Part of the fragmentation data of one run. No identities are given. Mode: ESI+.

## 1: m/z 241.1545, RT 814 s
S, above 20% of base peak:
222.9930, 223.1441, 224.1281
M, 5-20%:
114.0913, 120.0236, 143.1178, 205.1337, 223.9770
W, below 5%:
100.1121, 113.1073, 171.1493, 196.0146, 222.9590, 223.0300, 223.9409

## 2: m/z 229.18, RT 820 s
S, above 20% of base peak:
120.0236, 209.1650, 211.1715
M, 5-20%:
211.0443, 211.0488, 218.9425
W, below 5%:
58.9932, 64.0690, 70.0099, 86.0526, 97.1225, 101.1154, 139.1409, 141.1799, 147.1086, 161.1055, 165.1482, 177.8826, 183.8461, 189.9683, 210.9194

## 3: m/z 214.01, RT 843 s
S, above 20% of base peak:
120.0236, 168.9477, 186.0106, 186.9583
M, 5-20%:
100.1119, 158.9639, 196.0299, 196.1325, 204.0209, 204.9678
W, below 5%:
54.0406, 57.9056, 64.9018, 67.0708, 67.8903, 85.0541, 89.9987, 112.1540, 114.1274, 121.0481, 158.0266, 182.2174, 210.2276

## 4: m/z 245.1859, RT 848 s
S, above 20% of base peak:
209.1648, 227.1755
M, 5-20%:
100.1121, 117.1386, 210.1488
W, below 5%:
199.9618, 228.1594

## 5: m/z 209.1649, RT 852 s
S, above 20% of base peak:
100.1121, 127.0867, 139.0867
M, 5-20%:
83.0854, 96.0807, 110.0601, 192.1383
W, below 5%:
82.0651, 84.0808, 98.0965, 120.0237, 122.0601, 209.1648

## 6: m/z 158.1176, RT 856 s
S, above 20% of base peak:
114.0914, 140.1070
M, 5-20%:
106.9920, 113.0597, 116.9762, 120.0235
W, below 5%:
72.0808, 100.0755, 130.0443, 140.9527

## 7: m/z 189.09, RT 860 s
S, above 20% of base peak:
120.0236, 145.0423
M, 5-20%:
145.0062
W, below 5%:
90.9656, 114.9781, 122.0682, 123.0034, 127.8947, 143.9228, 143.9953, 149.9464, 183.8477

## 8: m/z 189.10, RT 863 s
S, above 20% of base peak:
145.0423
M, 5-20%:
120.0236, 145.0059
W, below 5%:
66.8912, 79.0630, 87.0743, 91.8898, 98.0514, 105.9902, 107.1460, 129.1022, 160.1674, 176.9508

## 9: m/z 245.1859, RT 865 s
S, above 20% of base peak:
120.0236, 210.1683, 228.1789, 228.9269
M, 5-20%:
211.1522, 228.9144
W, below 5%:
67.9851, 71.0781, 88.0521, 115.8969, 117.1386, 155.0219, 159.0083, 172.8935, 182.8317, 210.7912, 228.0634, 229.1418, 234.8430, 239.7517

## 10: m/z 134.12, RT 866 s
S, above 20% of base peak:
72.0807, 116.1070
M, 5-20%:
106.0079, 120.0237
W, below 5%:
55.0057, 62.9206, 73.0952, 78.8836, 90.0491, 95.0045, 102.8904, 112.0445, 128.0562

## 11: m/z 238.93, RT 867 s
S, above 20% of base peak:
120.0237, 182.9386, 192.9590, 220.9193
M, 5-20%:
60.9711, 65.0506, 66.8961, 77.0251, 112.9768, 119.9256, 120.9527, 123.9309, 131.1755, 193.9067, 210.9692, 221.1283, 221.9699, 232.0011, 238.9287

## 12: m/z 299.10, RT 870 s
S, above 20% of base peak:
280.8863
M, 5-20%:
120.0236, 281.8858
W, below 5%:
163.1967, 164.1889, 171.1293, 196.0114, 215.0730, 216.7986, 244.2459, 254.7984, 271.3337, 275.8834

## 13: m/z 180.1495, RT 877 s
S, above 20% of base peak:
137.1074, 163.1230
M, 5-20%:
120.0237, 122.0967, 135.0915, 139.1230, 163.0868
W, below 5%:
58.0079, 62.0868, 67.0605, 67.9977, 96.0801, 111.0916, 139.1788

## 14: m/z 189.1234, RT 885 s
S, above 20% of base peak:
129.1023, 145.0424
M, 5-20%:
120.0236, 145.0060
W, below 5%:
50.8958, 55.0579, 77.0537, 78.0868, 79.9233, 106.8624, 107.1483, 125.0708, 152.8125, 166.9195, 184.7918

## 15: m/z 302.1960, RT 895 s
S, above 20% of base peak:
123.1169, 184.1693, 202.1075, 241.1439, 256.9219, 274.9323, 284.9170
M, 5-20%:
116.0945, 120.0237, 128.1071, 256.9915, 275.0008, 275.0449, 275.1133, 287.9147
W, below 5%:
105.0763, 133.8267, 197.1960, 209.8444, 245.1679, 266.1555

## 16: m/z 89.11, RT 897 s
S, above 20% of base peak:
72.0443, 72.0807
M, 5-20%:
70.0651, 71.0683

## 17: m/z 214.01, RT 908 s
S, above 20% of base peak:
120.0238, 168.9477, 186.0106, 186.9583, 196.1331
M, 5-20%:
57.0084, 100.1120, 104.0943, 129.1452, 133.9892, 158.0273, 182.8620, 185.2156, 187.2177, 191.1434, 191.9918, 198.8780, 203.9062, 204.0213

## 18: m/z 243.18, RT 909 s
S, above 20% of base peak:
193.1385
M, 5-20%:
173.1230, 196.9535, 215.1516
W, below 5%:
120.0237, 123.1169, 181.9302, 197.9615, 225.9772, 226.1440, 227.9359

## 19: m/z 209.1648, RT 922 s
S, above 20% of base peak:
100.1120, 127.0867, 139.0866
M, 5-20%:
110.0600, 120.0236, 192.1386
W, below 5%:
83.0855, 84.0097, 84.0807, 96.0808, 99.8549, 129.9659, 157.0151, 174.1379, 188.8210, 192.0002, 209.1641

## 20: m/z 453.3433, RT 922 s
S, above 20% of base peak:
435.3331, 436.3365
M, 5-20%:
209.1649, 210.1682, 226.1914, 336.2280, 337.2318
W, below 5%:
210.1489

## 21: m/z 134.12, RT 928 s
S, above 20% of base peak:
72.0808, 106.0079, 116.1070
M, 5-20%:
120.0236
W, below 5%:
75.8923, 91.9462, 94.8663, 119.8780, 123.1098, 123.8964, 125.9924

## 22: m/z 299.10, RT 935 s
S, above 20% of base peak:
280.8864
M, 5-20%:
120.0237
W, below 5%:
76.9094, 85.0104, 116.1113, 134.0935, 139.0567, 144.9615, 206.2463, 225.1185, 282.8545

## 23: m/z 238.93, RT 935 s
S, above 20% of base peak:
120.0236, 166.1230, 182.9389, 192.9591, 210.9697, 222.1854
M, 5-20%:
72.9661, 77.1120, 99.0505, 101.0354, 107.0837, 107.8966, 126.1354, 147.8512, 156.1575, 164.9279, 201.7912, 207.7921, 210.9325, 220.9191, 220.9470

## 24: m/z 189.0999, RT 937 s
S, above 20% of base peak:
129.1024, 145.0423
M, 5-20%:
100.0182, 113.0736, 120.0237, 145.0059, 156.1776
W, below 5%:
52.0202, 64.9222, 90.9078, 100.8584, 127.1353, 128.9810, 141.0776, 177.8289

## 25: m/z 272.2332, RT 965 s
S, above 20% of base peak:
120.0237, 255.1703
M, 5-20%:
94.9526, 109.0532, 114.8557, 128.1433, 153.0739, 160.8375, 168.9884, 180.2193, 190.2260, 199.2172, 219.8143, 226.2327, 226.9277, 227.2192, 254.9872, 255.0733

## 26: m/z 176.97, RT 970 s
S, above 20% of base peak:
159.0709
M, 5-20%:
53.9960, 57.9986, 87.9102, 95.8729, 120.0235, 120.0852, 159.0349
W, below 5%:
51.9988, 53.9000, 105.9615, 137.8535, 148.1921

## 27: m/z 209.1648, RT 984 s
S, above 20% of base peak:
100.1121, 127.0867, 139.0866
M, 5-20%:
96.0806, 110.0600, 120.0236, 192.0002, 192.1387
W, below 5%:
82.0650, 83.0855, 84.0809, 121.9818, 147.0913, 209.1649

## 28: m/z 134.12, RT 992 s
S, above 20% of base peak:
72.0807, 116.1070
M, 5-20%:
106.0080, 120.0236
W, below 5%:
58.0582, 71.9691

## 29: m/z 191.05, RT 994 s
S, above 20% of base peak:
116.9872, 129.9586, 144.9822, 145.9899, 175.0489
M, 5-20%:
119.0029, 119.0118, 120.0236, 125.8578, 145.0275, 146.9975, 162.9925, 163.0374, 164.0001, 175.9198, 175.9639
W, below 5%:
66.8959, 79.9704, 125.9092, 132.8233, 180.0658, 180.8467, 184.1087

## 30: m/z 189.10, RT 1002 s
S, above 20% of base peak:
145.0423
M, 5-20%:
120.0237, 129.1023, 145.0060
W, below 5%:
59.9574, 60.0091, 69.9944, 73.0826, 73.1079, 93.9799, 108.9832, 120.0426, 136.9149, 149.8075, 160.7987, 180.1239

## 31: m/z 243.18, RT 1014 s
S, above 20% of base peak:
123.1168, 181.9304, 193.1387, 196.9535, 197.9616, 227.9357
M, 5-20%:
70.9939, 120.0240, 128.1072, 173.1228, 198.9695, 214.9288, 214.9643, 215.1516, 224.9931, 225.9767, 226.1437
W, below 5%:
64.0044, 82.9415, 91.0856, 124.1203, 125.1587, 136.1745, 150.8063, 172.8174

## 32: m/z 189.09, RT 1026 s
S, above 20% of base peak:
120.0236, 145.0059, 145.0423
M, 5-20%:
129.1025
W, below 5%:
66.9269, 67.9234, 81.1149, 86.1118, 91.0918, 91.9204, 91.9894, 103.9320, 110.9145, 116.0250, 128.8562, 130.1315, 133.1636, 143.9943, 151.8609, 180.0968

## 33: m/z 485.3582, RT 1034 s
S, above 20% of base peak:
302.1962, 303.1997, 425.3095
M, 5-20%:
131.8741, 184.1695, 277.8847, 386.2716, 430.6945
W, below 5%:
173.9235, 198.8153, 225.8621, 263.3268, 312.0443, 322.3788, 326.0767

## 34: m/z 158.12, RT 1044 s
S, above 20% of base peak:
114.0914, 140.1070
M, 5-20%:
106.9920, 113.0597, 116.9762
W, below 5%:
120.0239, 140.9529

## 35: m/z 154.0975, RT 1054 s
S, above 20% of base peak:
111.0917, 137.0710
M, 5-20%:
84.0807, 126.1026, 127.0866

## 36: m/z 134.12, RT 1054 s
S, above 20% of base peak:
72.0807, 116.1070
M, 5-20%:
106.0079, 120.0238
W, below 5%:
54.0237, 72.9222, 87.8781, 89.9444, 110.9071, 119.1593, 124.0282, 128.1354

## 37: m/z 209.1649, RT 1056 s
S, above 20% of base peak:
100.1121, 127.0866, 139.0866
M, 5-20%:
110.0600, 192.1384
W, below 5%:
82.0649, 83.0855, 84.0806, 96.0808, 98.0964, 122.0602, 209.1644

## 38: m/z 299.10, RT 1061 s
S, above 20% of base peak:
280.8859
M, 5-20%:
118.1499, 120.0237, 146.8867, 160.0072, 160.1352, 163.0517, 178.8168, 201.8761, 238.9664, 285.9537
W, below 5%:
233.8575, 233.8648

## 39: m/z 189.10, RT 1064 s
S, above 20% of base peak:
145.0423
M, 5-20%:
120.0237, 129.1025, 145.0060
W, below 5%:
62.0089, 132.0262, 145.0138, 175.0045

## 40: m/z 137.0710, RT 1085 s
S, above 20% of base peak:
109.0761, 110.0601
M, 5-20%:
82.0650, 92.0494, 109.0397
W, below 5%:
81.0447, 82.0286, 120.0236

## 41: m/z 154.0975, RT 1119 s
S, above 20% of base peak:
111.0918, 137.0711
M, 5-20%:
84.0808, 126.1027, 127.0867

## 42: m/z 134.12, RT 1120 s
S, above 20% of base peak:
72.0808, 116.1070
M, 5-20%:
106.0079, 120.0237
W, below 5%:
50.9798, 52.9346, 76.9252, 82.9913, 86.9243, 88.9703, 94.9882

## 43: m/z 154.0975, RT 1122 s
S, above 20% of base peak:
84.0807, 111.0917, 137.0710
M, 5-20%:
126.1026, 127.0866

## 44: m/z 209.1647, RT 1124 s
S, above 20% of base peak:
100.1120, 127.0866, 139.0866
M, 5-20%:
110.0599, 120.0239, 192.1383
W, below 5%:
70.9721, 82.0651, 83.0855, 84.0805, 98.0963, 125.0050, 126.8960, 158.1145, 170.8821, 172.0152, 192.0002, 199.7650

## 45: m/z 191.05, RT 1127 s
S, above 20% of base peak:
116.9872, 119.0028, 129.9587, 144.9822, 145.9899, 175.0488
M, 5-20%:
98.9765, 120.0232, 121.8754, 136.0059, 146.9978, 153.0142, 162.9561, 162.9925, 164.0003, 175.9202, 175.9646
W, below 5%:
64.9075, 82.0441, 86.0174, 120.8526, 127.8568, 135.8373, 148.0152

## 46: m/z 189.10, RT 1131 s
S, above 20% of base peak:
145.0423
M, 5-20%:
120.0236, 129.1023, 143.9943, 145.0059
W, below 5%:
51.0638, 68.9174, 89.1018, 94.8801, 98.9239, 105.0579, 137.9643, 164.0475, 168.0998, 170.1492, 174.9108

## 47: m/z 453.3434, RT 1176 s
S, above 20% of base peak:
436.3364
M, 5-20%:
209.1648, 337.2316, 435.3331
W, below 5%:
210.1682, 226.1912, 336.2278

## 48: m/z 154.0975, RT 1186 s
S, above 20% of base peak:
84.0807, 111.0917, 137.0711
M, 5-20%:
126.1026, 127.0867
W, below 5%:
109.0758, 120.0235

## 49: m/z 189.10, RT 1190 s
S, above 20% of base peak:
120.0237, 145.0423
M, 5-20%:
129.1023, 145.0061
W, below 5%:
50.0753, 51.0559, 64.9538, 67.0431, 69.9350, 72.0963, 98.0874, 100.0080, 123.9924, 140.8989, 141.8864, 159.8400, 173.8711

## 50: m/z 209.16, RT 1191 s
S, above 20% of base peak:
100.1121, 127.0867, 139.0866
M, 5-20%:
110.0601, 192.1383
W, below 5%:
53.0348, 55.8909, 56.8917, 83.0856, 84.0809, 94.8801, 96.0808, 111.8513, 120.0241, 169.9429

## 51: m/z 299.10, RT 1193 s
S, above 20% of base peak:
120.0235, 280.8860
M, 5-20%:
152.9282, 214.1505, 264.9647, 281.8813
W, below 5%:
77.0527, 91.1178, 91.8986, 134.9920, 161.9926, 162.1686, 185.0899, 240.2865, 241.9329

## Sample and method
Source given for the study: environmental samples
Mass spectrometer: LTQ Orbitrap Velos Pro
This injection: microcosm type: biotic; treatment: DBNPA biocide; health: hydraulic fracturing impacted; setting: Laurel stream; time: day 14; material: stream water
Title: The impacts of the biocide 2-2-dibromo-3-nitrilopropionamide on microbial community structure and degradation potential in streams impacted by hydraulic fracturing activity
